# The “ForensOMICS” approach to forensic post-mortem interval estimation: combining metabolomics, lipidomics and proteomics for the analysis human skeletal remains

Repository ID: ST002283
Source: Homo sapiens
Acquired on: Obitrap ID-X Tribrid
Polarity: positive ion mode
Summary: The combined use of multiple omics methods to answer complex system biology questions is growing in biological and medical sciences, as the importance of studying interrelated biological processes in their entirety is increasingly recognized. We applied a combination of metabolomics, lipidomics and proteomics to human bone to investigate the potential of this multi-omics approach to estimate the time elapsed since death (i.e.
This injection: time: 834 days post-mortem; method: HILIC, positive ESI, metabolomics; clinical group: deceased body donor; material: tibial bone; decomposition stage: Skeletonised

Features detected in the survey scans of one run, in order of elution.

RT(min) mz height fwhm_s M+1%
1.44 261.1301 4.4e4 14 -
1.45 814.0724 2.2e5 6 -
1.45 753.4694 1.1e5 9 34
1.45 469.3599 8.8e4 13 -
1.45 599.8797 8.5e4 5 -
1.45 621.7686 7.4e4 22 -
1.45 371.2271 7.3e4 4 -
1.45 820.0096 5.8e4 8 -
1.45 612.4247 5.7e4 4 -
1.45 735.0204 5.1e4 5 -
1.45 217.1043 4.8e4 8 -
1.45 923.6352 4.3e4 4 -
1.54 173.4612 1.9e5 2 -
1.54 611.7202 4.7e4 3 -
1.54 467.8020 4.5e4 12 -
1.57 651.1195 5.0e4 9 -
1.58 814.5746 2.0e5 3 -
1.58 992.7421 1.9e5 3 -
1.58 731.4554 1.9e5 3 -
1.58 621.8923 1.7e5 3 -
1.58 775.9841 1.5e5 6 -
1.58 593.0860 1.4e5 4 -
1.58 433.2828 1.4e5 3 -
1.58 539.0481 1.3e5 8 -
1.58 570.4558 1.2e5 3 -
1.58 568.3992 1.2e5 7 135
1.58 625.7269 1.1e5 3 93
1.58 533.3393 1.1e5 17 -
1.58 636.4438 1.0e5 3 -
1.58 700.5550 1.0e5 4 -
1.58 901.6236 1.0e5 5 -
1.58 614.4817 9.8e4 4 -
1.58 843.5818 8.2e4 4 112
1.58 540.4455 7.8e4 3 -
1.58 833.6362 7.2e4 3 -
1.58 523.6693 7.1e4 4 -
1.58 892.5386 7.0e4 5 -
1.58 537.5341 6.9e4 3 -
1.58 641.5389 6.8e4 3 -
1.58 624.9562 6.6e4 4 -
1.58 688.4354 6.5e4 3 -
1.58 906.6958 6.4e4 4 -
1.58 521.7712 6.3e4 3 -
1.58 665.7950 6.2e4 2 93
1.58 393.2090 5.3e4 6 -
1.58 668.9819 4.9e4 2 -
1.58 627.4343 4.6e4 3 -
1.58 305.3023 4.6e4 4 -
1.58 415.2531 4.3e4 5 -
1.59 776.2300 1.0e5 5 49
1.59 491.2911 7.4e4 4 -
1.60 687.1999 3.0e5 5 -
1.60 750.5196 2.5e5 3 43
1.60 646.4671 2.5e5 4 -
1.60 833.2387 2.2e5 5 -
1.60 907.2568 2.1e5 2 45
1.60 493.9841 1.9e5 2 -
1.60 567.3602 1.9e5 4 -
1.60 650.4674 1.8e5 5 -
1.60 906.2567 1.8e5 3 -
1.60 687.9321 1.6e5 5 -
1.60 614.1798 1.5e5 5 -
1.60 554.0575 1.4e5 6 -
1.60 936.6441 1.3e5 4 -
1.60 737.5438 1.2e5 6 -
1.60 835.2377 1.0e5 5 -
1.60 643.4825 9.8e4 7 -
1.60 950.6332 9.5e4 4 -
1.60 598.0838 9.4e4 3 -
1.60 180.3748 7.9e4 3 -
1.60 703.2142 7.5e4 3 -
1.60 850.2486 7.1e4 3 -
1.60 684.4914 7.0e4 4 -
1.60 982.2745 7.0e4 5 -
1.60 602.9432 6.1e4 5 -
1.61 706.4934 7.7e4 5 -
1.64 638.5180 3.0e5 4 46
1.64 491.3729 2.8e5 2 -
1.64 832.2377 2.8e5 5 -
1.64 492.3227 2.7e5 3 -
1.64 736.5404 2.7e5 2 -
1.64 580.5130 2.6e5 4 -
1.64 522.9990 2.6e5 2 -
1.64 473.3167 2.5e5 4 -
1.64 770.6334 2.4e5 5 52
1.64 799.5548 2.2e5 6 -
1.64 577.7420 2.2e5 5 35
1.64 567.0251 2.1e5 3 -
1.64 599.3774 2.1e5 4 -
1.64 839.6216 2.1e5 3 -
1.64 707.4904 2.0e5 2 -
1.64 580.4765 2.0e5 4 -
1.64 643.9060 2.0e5 3 -
1.64 536.4508 2.0e5 2 -
1.64 492.4248 2.0e5 2 -
1.64 475.2961 1.9e5 3 -
1.64 482.4037 1.9e5 2 -
1.64 868.6440 1.9e5 3 61
1.64 631.4939 1.9e5 2 -
1.64 727.0253 1.8e5 2 -
1.64 593.0870 1.8e5 3 -
1.64 594.4920 1.8e5 5 -
1.64 710.3811 1.8e5 2 -
1.64 550.4660 1.8e5 5 -
1.64 811.1029 1.8e5 2 -
1.64 668.5296 1.7e5 6 -
1.64 624.5031 1.7e5 4 -
1.64 371.1008 1.7e5 3 -
1.64 712.5551 1.6e5 2 -
1.64 478.4091 1.6e5 5 -
1.64 682.5797 1.6e5 5 -
1.64 577.3653 1.6e5 2 -
1.64 581.7008 1.5e5 7 -
1.64 778.5455 1.5e5 3 -
1.64 592.4178 1.5e5 18 -
1.64 506.4402 1.4e5 4 -
1.64 682.9979 1.4e5 2 -
1.64 701.4075 1.4e5 6 -
1.64 607.0924 1.4e5 4 135
1.64 980.2751 1.4e5 6 -
1.64 622.1028 1.3e5 5 -
1.64 737.5000 1.3e5 2 -
1.64 477.3088 1.3e5 2 -
1.64 859.6889 1.3e5 3 -
1.64 464.3945 1.3e5 5 -
1.64 624.4159 1.3e5 3 -
1.64 740.5861 1.2e5 3 -
1.64 771.0488 1.1e5 5 -
1.64 371.3150 1.1e5 3 -
1.64 727.6096 1.1e5 3 -
1.64 401.2612 1.0e5 2 -
1.64 628.1928 1.0e5 5 -
1.64 170.1182 1.0e5 5 -
1.64 662.8321 9.9e4 3 82
1.64 634.1390 9.8e4 4 -
1.64 149.2131 8.9e4 3 -
1.64 554.1738 8.9e4 5 -
1.64 667.8275 8.7e4 3 -
1.64 897.6635 8.4e4 2 119
1.64 644.1465 8.2e4 4 -
1.64 170.1223 8.0e4 5 -
1.64 538.3443 7.5e4 5 -
1.64 583.0738 7.4e4 28 -
1.64 696.5604 6.8e4 3 -
1.64 524.7072 6.7e4 17 -
1.64 349.1827 6.5e4 6 -
1.65 566.4607 1.9e5 5 -
1.65 610.4876 1.7e5 4 -
1.65 619.1299 7.8e4 3 -
1.65 956.2080 4.8e4 5 -
1.66 872.6998 7.8e4 3 -
1.66 577.4452 5.7e4 5 -
1.67 858.6860 1.5e5 4 -
1.68 902.6740 2.9e5 6 51
1.68 654.5137 2.7e5 5 23
1.68 522.4712 2.6e5 5 -
1.68 726.6071 2.5e5 5 -
1.68 830.6164 2.5e5 7 -
1.68 814.6596 2.3e5 4 -
1.68 499.3963 2.0e5 2 -
1.68 888.6952 1.8e5 5 51
1.68 698.5396 1.7e5 8 -
1.68 425.2137 1.7e5 3 -
1.68 536.4866 1.6e5 5 -
1.68 674.4603 1.6e5 5 60
1.68 947.7038 1.5e5 6 -
1.68 478.4453 1.4e5 4 -
1.68 508.4200 1.2e5 5 -
1.68 932.7216 1.2e5 5 -
1.68 902.7137 1.2e5 5 -
1.68 312.3251 1.1e5 3 -
1.68 743.5689 1.1e5 2 -
1.68 461.4190 8.3e4 3 -
1.68 519.4039 8.0e4 4 -
1.69 447.4034 2.9e5 5 -
1.69 403.2318 2.6e5 3 -
1.69 389.3620 2.0e5 5 -
1.69 149.0228 2.0e5 5 -
1.69 420.3759 1.9e5 6 -
1.69 369.1246 1.2e5 5 -
1.69 329.1584 1.0e5 3 -
1.69 477.4136 1.0e5 4 -
1.69 383.2036 1.0e5 2 -
1.69 378.3206 8.3e4 2 -
1.69 284.2938 7.9e4 3 -
1.69 279.2308 7.2e4 10 -
1.69 436.3624 6.2e4 5 -
1.70 874.6816 1.3e5 6 -
1.70 406.3885 1.3e5 5 -
1.71 403.3775 2.7e5 6 38
1.71 526.8951 2.0e5 7 -
1.71 270.2782 1.3e5 4 -
1.71 305.2465 7.9e4 5 -
1.71 496.4463 7.5e4 3 -
1.72 504.3810 9.8e4 6 -
1.73 874.6423 3.0e5 6 38
1.73 990.7262 2.8e5 7 53
1.73 742.5650 2.6e5 6 -
1.73 962.6952 2.5e5 5 48
1.73 691.4636 2.5e5 5 46
1.73 918.6688 2.4e5 5 68
1.73 786.5907 2.3e5 6 56
1.73 441.3545 2.1e5 4 -
1.73 376.3500 2.1e5 6 -
1.73 444.3790 2.0e5 5 -
1.73 463.3984 1.9e5 7 -
1.73 155.0463 1.9e5 5 -
1.73 209.1530 1.4e5 6 -
1.73 602.4672 1.2e5 5 -
1.73 325.2244 1.2e5 5 -
1.73 244.1900 1.2e5 4 -
1.73 846.6487 1.1e5 5 -
1.73 397.3289 1.1e5 2 -
1.73 491.4297 1.0e5 6 -
1.73 449.3827 9.5e4 4 -
1.74 758.5965 3.0e5 6 38
1.74 226.1794 2.7e5 5 -
1.74 802.6224 1.9e5 6 49
1.74 133.1007 1.6e5 5 -
1.74 323.2109 1.4e5 5 -
1.74 633.4609 1.4e5 5 -
1.74 408.3081 1.2e5 4 -
1.74 467.2782 9.2e4 5 -
1.74 291.2311 8.8e4 4 -
1.74 191.1425 7.9e4 4 -
1.75 351.1795 2.1e5 4 -
1.75 553.7239 1.5e5 5 -
1.75 250.9994 1.4e5 4 -
1.75 510.3990 1.4e5 3 -
1.75 189.1116 1.3e5 5 -
1.75 228.2314 1.2e5 4 -
1.75 173.1319 1.1e5 4 -
1.75 812.5632 1.0e5 3 -
1.75 287.1995 8.4e4 2 -
1.75 303.2310 8.4e4 3 -
1.76 235.1685 1.2e5 6 -
1.76 149.0956 7.6e4 5 -
1.77 324.2734 2.9e5 5 -
1.77 321.2414 2.8e5 4 -
1.77 689.5163 2.6e5 4 -
1.77 354.3360 2.5e5 5 -
1.77 356.2787 2.3e5 3 -
1.77 661.4845 2.3e5 4 -
1.77 408.3314 2.3e5 5 -
1.77 642.5132 2.0e5 4 -
1.77 366.2843 1.9e5 4 -
1.77 526.4563 1.7e5 5 -
1.77 858.0975 1.7e5 5 -
1.77 322.2941 1.3e5 4 -
1.77 289.2730 1.1e5 3 -
1.77 642.4764 1.1e5 7 -
1.77 686.5385 8.3e4 4 -
1.78 502.3737 9.9e4 3 -
1.79 607.0922 1.4e5 3 -
1.80 291.2156 2.6e5 5 -
1.80 407.3360 2.3e5 4 -
1.80 173.1529 2.1e5 4 -
1.81 145.0966 2.8e5 9 -
1.81 790.5483 2.5e5 5 -
1.81 507.3943 2.5e5 8 -
1.81 541.4488 2.4e5 5 -
1.81 835.5820 2.0e5 6 -
1.81 100.5208 2.0e5 6 -
1.81 578.0764 1.6e5 2 -
1.81 100.6340 1.5e5 5 -
1.81 100.6323 1.1e5 4 -
1.82 576.4091 2.8e5 3 -
1.82 620.4351 2.2e5 5 -
1.82 100.5226 2.2e5 5 -
1.82 279.2158 2.2e5 4 -
1.82 105.4145 2.1e5 4 -
1.82 716.5154 2.0e5 6 -
1.82 297.2412 1.8e5 6 -
1.82 760.4606 1.7e5 5 -
1.82 158.1533 1.5e5 3 -
1.82 105.5244 9.3e4 6 -
1.83 756.0297 2.2e5 3 -
1.83 732.5084 2.0e5 5 116
1.83 563.4306 2.0e5 5 -
1.83 105.4125 1.7e5 4 -
1.84 470.8647 2.9e5 8 -
1.84 548.3891 2.8e5 3 -
1.84 791.0505 2.6e5 6 -
1.84 217.1614 2.4e5 5 -
1.84 804.4862 1.8e5 7 -
1.84 121.9657 1.5e5 3 -
1.84 131.1619 1.3e5 7 -
1.86 689.5217 1.4e5 2 -
1.87 672.9794 1.9e5 4 -
1.89 330.2088 1.9e5 4 -
1.89 625.4563 1.4e5 3 -
1.90 499.8721 3.0e5 5 57
1.90 647.4699 2.5e5 4 -
1.90 432.2800 2.0e5 4 -
1.90 476.3059 1.9e5 2 -
1.90 892.6546 1.8e5 6 -
1.90 437.3731 1.6e5 4 -
1.90 137.3544 1.1e5 7 -
1.93 448.3369 2.1e5 8 -
1.94 515.3913 2.8e5 3 -
1.94 607.9584 2.6e5 8 -
1.94 148.3622 2.4e5 4 -
1.94 124.9798 2.3e5 4 -
1.94 207.1584 2.2e5 4 -
1.94 129.8715 2.1e5 4 -
1.94 129.8742 2.0e5 2 -
1.94 519.7105 1.8e5 4 -
1.94 124.9822 1.6e5 4 -
1.94 148.4865 1.2e5 2 -
1.94 148.3592 1.6e5 6 -
1.96 159.4913 2.2e5 3 -
1.96 159.3691 2.2e5 3 -
1.96 134.7636 2.1e5 3 -
1.96 153.8628 2.1e5 3 -
1.96 470.3489 2.0e5 5 -
1.96 159.3654 2.0e5 4 -
1.96 153.9877 1.7e5 3 -
1.96 121.8657 1.3e5 3 -
1.96 309.2262 1.1e5 4 -
1.97 945.6496 1.7e5 6 -
1.97 164.9978 1.5e5 3 -
1.97 164.9944 1.2e5 3 -
1.98 887.6075 2.6e5 3 -
1.98 164.8726 2.2e5 3 -
1.98 146.9798 2.1e5 16 -
1.98 639.9448 2.1e5 4 -
1.98 661.9574 1.9e5 4 -
1.98 273.1664 1.6e5 4 -
1.98 267.1562 1.2e5 6 -
2.00 702.5039 1.7e5 3 -
2.00 627.4340 1.6e5 4 -
2.00 170.3718 1.4e5 3 -
2.00 102.0909 7.7e4 4 -
2.01 612.7584 2.7e5 4 -
2.02 227.1635 1.4e5 4 -
2.03 696.4985 2.3e5 4 -
2.04 327.0068 2.5e5 4 -
2.04 149.0229 9.6e4 2 -
2.06 718.5101 2.5e5 4 -
2.06 181.5080 1.3e5 3 -
2.07 805.5702 1.7e5 5 -
2.07 725.0021 2.4e5 2 -
2.08 513.3662 2.9e5 3 73
2.08 783.5527 2.7e5 6 -
2.10 543.7189 2.7e5 3 -
2.10 244.1898 1.7e5 4 -
2.10 783.0421 9.9e4 4 -
2.11 556.4037 2.6e5 3 -
2.11 504.3580 2.4e5 2 -
2.11 834.5813 2.2e5 4 -
2.11 299.1090 2.0e5 4 -
2.11 102.0910 7.2e4 6 -
2.14 622.9445 1.9e5 4 -
2.14 438.3783 1.3e5 14 -
2.15 644.4567 2.6e5 3 -
2.15 570.0711 2.0e5 3 -
2.15 602.0907 1.8e5 5 -
2.15 600.4300 1.6e5 5 110
2.15 237.1688 1.4e5 5 -
2.15 100.2931 7.4e4 3 -
2.15 117.0906 5.7e4 4 -
2.16 193.1427 2.4e5 3 -
2.16 601.4170 2.2e5 4 -
2.16 212.1638 2.2e5 3 -
2.17 785.5399 2.7e5 4 110
2.17 544.3798 2.5e5 5 108
2.17 666.9716 2.5e5 3 -
2.17 807.5538 2.4e5 4 138
2.17 616.4291 1.8e5 3 -
2.17 860.6639 1.7e5 9 -
2.17 102.6259 1.4e5 2 -
2.17 102.6277 1.3e5 2 -
2.17 630.7678 1.2e5 4 -
2.17 102.6816 1.2e5 2 -
2.17 102.6835 1.1e5 3 -
2.17 671.4608 9.7e4 2 -
2.18 405.1513 2.3e5 2 -
2.18 592.0752 1.3e5 4 -
2.18 172.1325 8.7e4 5 -
2.20 688.9840 1.9e5 5 -
2.20 969.6681 1.8e5 6 -
2.20 851.5788 1.7e5 4 -
2.20 574.0647 1.1e5 5 -
2.20 384.2226 8.4e4 4 -
2.20 360.3618 7.3e4 2 -
2.20 101.1249 4.2e4 3 -
2.21 209.1377 2.0e5 4 -
2.21 229.1175 8.7e4 4 -
2.21 368.4247 6.7e4 3 -
2.21 250.9992 5.0e4 9 -
2.22 710.9976 1.7e5 4 -
2.22 340.3567 9.9e4 3 -
2.22 280.1171 7.8e4 3 -
2.22 606.7510 7.0e4 4 -
2.22 873.5926 6.9e4 5 -
2.22 393.2095 6.5e4 12 -
2.22 589.0748 5.7e4 6 -
2.22 195.1122 5.0e4 5 -
2.22 253.1639 4.4e4 2 -
2.23 663.4524 9.8e4 6 -
